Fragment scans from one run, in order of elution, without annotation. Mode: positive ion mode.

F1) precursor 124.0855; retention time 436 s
peakList = {123.0633: 26, 123.0884: 137, 124.0862: 999}

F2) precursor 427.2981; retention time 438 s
peakList = {120.0797: 89, 121.0841: 57, 124.8342: 65, 127.0714: 66, 127.1017: 65, 131.0712: 46, 166.0859: 281, 189.1677: 61, 211.1447: 66, 227.0057: 47, 247.1475: 61, 264.2355: 47, 368.2893: 49, 427.3029: 999}

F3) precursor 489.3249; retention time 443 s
peakList = {89.0571: 488, 125.0957: 103, 133.0842: 421, 177.1129: 117, 188.1048: 161, 189.1074: 105, 199.1274: 168, 232.1262: 161, 283.2584: 197, 373.2113: 111, 374.2178: 111, 377.2200: 121, 487.3610: 130, 489.3203: 999}

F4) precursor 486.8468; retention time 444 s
peakList = {89.0589: 381, 124.0807: 244, 133.0834: 778, 156.0650: 282, 175.0927: 313, 177.1104: 435, 188.1022: 534, 221.1356: 259, 293.2370: 374, 359.2442: 267, 373.2149: 892, 478.3333: 999, 478.8360: 252, 485.3291: 557}

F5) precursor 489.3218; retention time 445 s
peakList = {110.1010: 65, 124.0774: 83, 133.0858: 178, 145.0876: 87, 177.1113: 89, 188.1097: 77, 221.1480: 75, 290.8426: 91, 333.1914: 91, 478.3184: 89, 481.2668: 109, 486.8391: 69, 487.3301: 144, 489.3239: 999}

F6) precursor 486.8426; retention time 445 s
peakList = {89.0579: 999, 105.0746: 416, 125.1291: 404, 131.0659: 428, 144.0751: 428, 185.1179: 416, 188.1027: 440, 211.2378: 476, 293.2444: 476, 343.3161: 583, 362.2308: 464, 478.3321: 809, 478.8416: 607, 484.3616: 773}

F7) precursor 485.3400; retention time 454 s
peakList = {121.1010: 52, 145.0869: 47, 153.0503: 47, 163.1479: 48, 168.0367: 43, 185.1119: 78, 199.1223: 43, 203.1284: 69, 227.1979: 54, 234.1728: 47, 242.8408: 54, 433.2523: 56, 483.3578: 119, 485.3450: 999}

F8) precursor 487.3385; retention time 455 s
peakList = {97.1032: 77, 191.0975: 77, 205.0793: 619, 221.0751: 66, 267.2072: 75, 283.7238: 87, 402.8300: 98, 428.3510: 73, 468.3391: 96, 484.3365: 96, 485.2499: 160, 485.2981: 68, 485.3488: 352, 487.3437: 999}

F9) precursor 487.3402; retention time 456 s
peakList = {103.0409: 91, 133.0840: 43, 184.8858: 39, 185.1250: 36, 204.1395: 48, 205.0851: 608, 206.0856: 75, 222.1114: 44, 239.2421: 46, 257.0750: 32, 282.0660: 36, 467.8307: 34, 485.3455: 357, 487.3386: 999}

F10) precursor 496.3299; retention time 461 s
peakList = {80.9703: 93, 177.1109: 160, 188.1030: 95, 214.1487: 118, 283.2596: 104, 401.8224: 95, 435.3673: 93, 457.3403: 104, 485.3293: 138, 486.8275: 98, 493.3354: 101, 494.3224: 126, 494.5713: 177, 496.3348: 999}

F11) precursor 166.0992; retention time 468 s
peakList = {82.9441: 52, 84.0423: 167, 107.0630: 66, 123.0872: 73, 124.0854: 855, 125.0685: 61, 125.0854: 59, 149.0939: 66, 166.0975: 999}

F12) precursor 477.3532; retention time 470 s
peakList = {98.9856: 97, 103.0735: 82, 133.0985: 84, 145.0967: 63, 168.0370: 92, 195.0969: 192, 215.1116: 74, 308.1454: 71, 384.0605: 68, 417.2679: 60, 417.3076: 68, 435.1551: 74, 475.3509: 68, 477.3556: 999}

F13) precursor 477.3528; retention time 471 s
peakList = {99.1161: 87, 133.0601: 56, 145.0630: 68, 161.0907: 60, 173.1017: 54, 189.1604: 60, 195.1013: 122, 262.9080: 70, 265.2195: 91, 267.1662: 54, 282.9248: 54, 361.3169: 99, 395.3085: 54, 477.3572: 999}

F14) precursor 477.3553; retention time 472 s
peakList = {98.9833: 224, 102.0681: 57, 105.0380: 47, 161.1181: 68, 201.1436: 49, 253.1269: 45, 319.1927: 55, 407.2778: 55, 435.3344: 55, 440.1115: 55, 462.3237: 44, 464.5217: 44, 475.3485: 49, 477.3532: 999}

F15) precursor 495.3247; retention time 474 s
peakList = {89.0572: 140, 98.9819: 137, 111.1139: 61, 133.0879: 87, 177.1119: 94, 195.1355: 48, 199.1290: 41, 243.1507: 44, 311.2929: 602, 312.2915: 123, 312.3201: 41, 407.2500: 44, 493.2182: 48, 495.3241: 999}

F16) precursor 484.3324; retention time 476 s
peakList = {131.0745: 211, 133.0876: 276, 160.0747: 195, 166.0908: 235, 169.0591: 227, 219.0984: 211, 267.2692: 195, 311.3007: 999, 312.2984: 455, 313.2991: 227, 442.2583: 235, 481.3522: 235, 481.8281: 203, 482.3907: 333}

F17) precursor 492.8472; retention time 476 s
peakList = {98.9846: 134, 122.0679: 140, 133.0823: 245, 152.1091: 175, 175.1064: 222, 213.1460: 169, 259.9014: 140, 311.2015: 199, 311.2966: 999, 312.3036: 520, 318.2845: 228, 415.1808: 234, 426.3265: 140, 461.3097: 152}

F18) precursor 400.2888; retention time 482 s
peakList = {87.0286: 101, 133.0670: 86, 148.0771: 91, 184.0820: 78, 201.1263: 78, 268.2599: 589, 280.2563: 207, 292.3248: 89, 326.2427: 71, 326.2709: 152, 382.2681: 89, 383.2787: 76, 397.3226: 104, 400.2863: 999}

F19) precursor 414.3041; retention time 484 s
peakList = {95.0844: 93, 111.1158: 84, 126.1292: 87, 127.0400: 81, 135.1146: 84, 154.0662: 84, 211.0726: 100, 282.2755: 152, 294.2740: 93, 340.2828: 87, 396.3028: 84, 397.2993: 112, 412.4697: 87, 414.3034: 999}

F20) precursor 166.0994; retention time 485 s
peakList = {83.0592: 68, 84.0334: 77, 124.0865: 895, 125.0595: 50, 148.0842: 71, 166.0970: 999}

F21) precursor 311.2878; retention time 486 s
peakList = {83.0853: 532, 123.1198: 677, 200.1208: 612, 216.1469: 532, 252.2718: 338, 270.2808: 435, 309.1410: 274, 309.3204: 999}

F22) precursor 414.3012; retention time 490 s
peakList = {87.0244: 27, 115.0197: 82, 124.0798: 28, 141.1046: 32, 221.2269: 28, 254.2811: 67, 282.2791: 470, 283.2810: 83, 294.2750: 65, 295.2763: 41, 340.2823: 188, 396.2928: 32, 411.1237: 31, 414.3033: 999}

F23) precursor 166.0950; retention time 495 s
peakList = {84.0471: 72, 85.0386: 39, 123.0490: 58, 124.0563: 64, 124.0854: 979, 125.0682: 113, 125.0888: 68, 148.0909: 56, 149.0772: 58, 150.0569: 68, 166.0946: 999}

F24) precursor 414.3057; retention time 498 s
peakList = {115.0183: 57, 116.0681: 150, 119.0824: 97, 142.0589: 53, 154.0548: 82, 197.0910: 57, 253.1819: 53, 282.2724: 132, 294.2803: 150, 340.2823: 170, 396.2891: 161, 397.3000: 68, 412.2938: 57, 414.3041: 999}

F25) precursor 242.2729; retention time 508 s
peakList = {85.0983: 999, 113.1306: 370, 188.9548: 536, 200.1055: 592, 223.2072: 407, 226.8859: 370}

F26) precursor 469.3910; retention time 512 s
peakList = {144.0641: 106, 150.1001: 76, 167.0611: 73, 180.9250: 94, 207.0953: 85, 233.0833: 79, 282.8150: 100, 407.1685: 85, 466.5351: 348, 467.1595: 76, 467.2670: 79, 467.3313: 197, 467.5322: 327, 469.3875: 999}

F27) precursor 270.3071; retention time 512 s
peakList = {109.9560: 624, 124.1260: 749, 182.1277: 936, 190.1010: 999, 211.0116: 843, 214.1052: 624, 226.2529: 593}

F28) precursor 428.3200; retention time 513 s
peakList = {116.0224: 37, 144.0640: 37, 165.0894: 39, 296.2677: 52, 296.2957: 264, 297.2917: 44, 308.2940: 91, 331.1496: 41, 337.2932: 41, 354.3018: 44, 410.3157: 52, 410.3493: 45, 426.2838: 44, 428.3194: 999}

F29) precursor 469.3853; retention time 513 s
peakList = {159.1141: 86, 162.9111: 96, 165.0932: 73, 175.0611: 80, 177.1239: 73, 181.0116: 73, 188.1921: 83, 235.2462: 93, 352.8063: 83, 375.8423: 83, 466.5352: 402, 467.5374: 319, 467.8104: 166, 469.3849: 999}

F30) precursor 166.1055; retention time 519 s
peakList = {84.0449: 50, 124.0871: 999, 125.0658: 92}

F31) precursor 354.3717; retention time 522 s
peakList = {83.0843: 81, 84.0889: 58, 88.0731: 52, 124.9988: 61, 184.0720: 245, 188.9017: 58, 206.9187: 49, 243.0856: 77, 257.2694: 61, 264.2667: 191, 284.2826: 95, 339.9050: 56, 343.7844: 67, 354.3731: 999}

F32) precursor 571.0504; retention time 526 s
peakList = {117.0923: 91, 137.1054: 84, 143.1099: 89, 157.1033: 82, 175.1236: 72, 221.1554: 99, 237.0036: 79, 244.1646: 136, 357.2480: 77, 480.3276: 104, 517.4802: 84, 567.5406: 99, 567.9011: 96, 571.0538: 999}

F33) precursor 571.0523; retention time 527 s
peakList = {81.0295: 150, 115.0723: 75, 137.0119: 60, 161.1295: 113, 187.1297: 111, 233.1758: 145, 282.2742: 92, 302.7062: 77, 311.3228: 107, 312.3313: 62, 389.2443: 83, 568.5554: 79, 569.3528: 77, 571.0501: 999}

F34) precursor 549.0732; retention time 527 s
peakList = {108.0836: 158, 117.0901: 999, 137.1069: 225, 146.1122: 91, 149.0500: 84, 175.1304: 281, 211.0386: 89, 233.1749: 99, 331.2369: 81, 431.8956: 86, 545.8815: 116, 546.3901: 126, 547.3490: 91, 547.3912: 99}

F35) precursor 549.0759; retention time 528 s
peakList = {101.0944: 95, 117.0220: 115, 117.0891: 999, 175.1032: 107, 175.1309: 613, 188.1017: 79, 204.1507: 172, 212.0624: 79, 233.1794: 257, 234.1796: 138, 265.1877: 73, 267.2099: 71, 282.2846: 101, 291.2203: 81}

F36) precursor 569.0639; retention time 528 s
peakList = {81.0290: 542, 99.0792: 440, 117.0930: 330, 118.0884: 271, 175.1317: 279, 186.1250: 271, 215.1380: 390, 251.1354: 313, 282.2779: 999, 283.2852: 440, 306.2773: 339, 308.3138: 305, 310.3090: 491, 561.6240: 381}

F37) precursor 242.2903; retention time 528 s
peakList = {147.1153: 960, 156.0975: 999, 159.7967: 768, 185.0796: 730, 202.0741: 653, 224.9165: 807}

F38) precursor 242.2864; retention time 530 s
peakList = {85.0977: 52, 95.0597: 65, 151.1482: 74, 226.1757: 47, 242.2847: 999}

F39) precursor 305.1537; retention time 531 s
peakList = {80.0488: 58, 89.0635: 89, 165.0795: 115, 212.2381: 52, 213.0933: 60, 249.0875: 66, 261.0760: 58, 262.0899: 63, 303.2072: 63, 305.1578: 999}

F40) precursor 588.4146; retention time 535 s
peakList = {117.0875: 999, 156.0959: 281, 175.1296: 388, 213.1617: 248, 215.1463: 586, 233.1761: 487, 244.1639: 231, 280.1928: 239, 296.1981: 231, 302.2050: 256, 310.3069: 248, 559.0230: 272, 585.4793: 355, 586.0455: 512}

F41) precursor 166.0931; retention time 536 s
peakList = {83.0599: 51, 84.0415: 70, 123.0911: 37, 124.0851: 701, 125.0702: 117, 166.0967: 999}

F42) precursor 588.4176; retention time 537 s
peakList = {81.0287: 407, 87.0419: 327, 97.0654: 407, 117.0888: 999, 118.0954: 442, 175.1317: 866, 215.1398: 477, 253.1012: 336, 273.1878: 309, 284.3027: 451, 313.1800: 327, 582.9050: 345, 585.4790: 371, 586.4748: 451}

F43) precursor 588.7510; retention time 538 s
peakList = {81.0291: 450, 115.0762: 549, 117.0882: 717, 175.1346: 999, 186.1201: 591, 228.8180: 563, 248.1604: 647, 287.1179: 478, 447.2865: 492, 475.1832: 605, 545.0048: 520, 563.3802: 478, 574.8636: 577, 585.0922: 506}

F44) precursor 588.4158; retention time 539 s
peakList = {101.0951: 752, 117.0896: 921, 175.1319: 887, 215.1398: 393, 244.1695: 438, 302.7285: 505, 303.2581: 426, 310.3126: 999, 355.3609: 415, 409.2792: 516, 558.0137: 471, 584.0909: 460, 585.3976: 426, 585.4684: 460}

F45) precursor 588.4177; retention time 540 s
peakList = {81.0304: 536, 108.0827: 504, 117.0901: 999, 124.0880: 333, 156.1389: 301, 179.1185: 309, 215.1407: 414, 233.1782: 455, 274.1961: 301, 302.2145: 382, 303.2177: 301, 371.2437: 422, 522.5059: 309, 525.3503: 422}

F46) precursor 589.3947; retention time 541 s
peakList = {159.0916: 124, 175.1273: 140, 186.1249: 236, 233.1722: 128, 247.8222: 249, 254.0486: 172, 273.1896: 179, 308.2233: 121, 372.2424: 169, 516.3629: 166, 583.9668: 121, 586.3985: 124, 587.5464: 999, 589.3967: 689}

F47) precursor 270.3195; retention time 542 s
peakList = {85.0990: 108, 155.1782: 64, 196.0579: 76, 230.1429: 91, 270.3170: 999}

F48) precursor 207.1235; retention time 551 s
peakList = {83.0576: 55, 84.0437: 57, 104.0388: 57, 109.0287: 44, 124.0874: 127, 148.0873: 273, 150.0658: 87, 164.0791: 47, 164.1191: 53, 165.1116: 412, 166.0946: 83, 166.1158: 55, 188.1184: 53, 207.1205: 999}

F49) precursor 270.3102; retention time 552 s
peakList = {113.1316: 896, 135.0018: 931, 224.1233: 586, 230.1387: 620, 243.0960: 586, 243.1517: 999, 255.2404: 551}

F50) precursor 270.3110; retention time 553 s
peakList = {84.0887: 48, 85.0992: 41, 144.9807: 35, 158.0921: 35, 167.0259: 31, 187.1242: 37, 190.1069: 32, 230.1412: 30, 231.1095: 34, 270.3150: 999}

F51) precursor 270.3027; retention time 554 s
peakList = {85.0964: 999, 86.1081: 849, 101.0670: 400, 111.1075: 949, 119.0834: 899, 135.0805: 550, 148.0888: 574, 172.1653: 624, 214.0998: 624, 230.1441: 624, 231.0788: 599}

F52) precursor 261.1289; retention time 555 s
peakList = {150.0877: 59, 175.0587: 77, 177.1124: 122, 217.1334: 65, 225.1061: 62, 231.0073: 71, 244.1743: 77, 261.1310: 999}

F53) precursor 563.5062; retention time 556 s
peakList = {263.2336: 74, 281.2922: 194, 282.2781: 999, 283.2825: 148, 299.3077: 199, 309.3249: 124, 310.3083: 900, 311.3121: 199, 327.3408: 114, 560.3899: 43, 560.5266: 62, 561.3226: 193, 561.3948: 66}

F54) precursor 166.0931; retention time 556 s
peakList = {84.0450: 132, 124.0848: 621, 125.0698: 118, 149.0737: 27, 166.0968: 999}

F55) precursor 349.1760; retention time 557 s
peakList = {137.0948: 357, 165.8540: 339, 190.8896: 410, 281.0700: 321, 332.1674: 375, 347.0809: 357, 347.1948: 999, 347.3337: 392}

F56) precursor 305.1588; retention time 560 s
peakList = {80.0474: 46, 95.0509: 54, 161.0874: 52, 170.0302: 42, 190.0165: 69, 203.1524: 48, 212.2315: 65, 213.2399: 119, 215.9671: 48, 234.1279: 44, 263.8282: 57, 293.9120: 34, 305.1576: 999}

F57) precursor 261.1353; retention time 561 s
peakList = {121.0657: 32, 184.1335: 36, 190.0791: 22, 191.9303: 36, 192.0924: 31, 201.0841: 32, 214.1486: 40, 217.1449: 21, 220.1694: 28, 221.1003: 28, 240.8856: 29, 261.1315: 999}

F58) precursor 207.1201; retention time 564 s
peakList = {124.0845: 129, 125.0709: 40, 148.0870: 146, 149.0728: 97, 150.0638: 48, 161.0869: 46, 164.0824: 80, 165.1143: 419, 166.0946: 127, 166.1170: 36, 178.0909: 57, 207.1218: 999}

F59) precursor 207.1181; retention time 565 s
peakList = {83.0610: 49, 84.0473: 86, 117.0320: 49, 120.0548: 69, 124.0864: 110, 125.0828: 49, 135.0961: 71, 138.1053: 73, 147.0816: 51, 148.0847: 328, 149.0861: 154, 165.1128: 441, 166.0907: 105, 207.1210: 999}

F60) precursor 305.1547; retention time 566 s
peakList = {80.0467: 36, 87.9711: 42, 91.0514: 64, 130.0603: 34, 150.0621: 31, 190.0183: 33, 204.0490: 32, 212.2299: 41, 213.2423: 65, 244.1728: 34, 257.7094: 45, 303.1083: 64, 303.1548: 60, 305.1566: 999}

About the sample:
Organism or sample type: Homo sapiens
Instrument: maXis
Study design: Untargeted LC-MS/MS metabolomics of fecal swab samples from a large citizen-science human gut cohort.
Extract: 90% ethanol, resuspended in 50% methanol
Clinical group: unhealthy (not otherwise specified)
Material: feces
Project: AmericanGut3K dataset
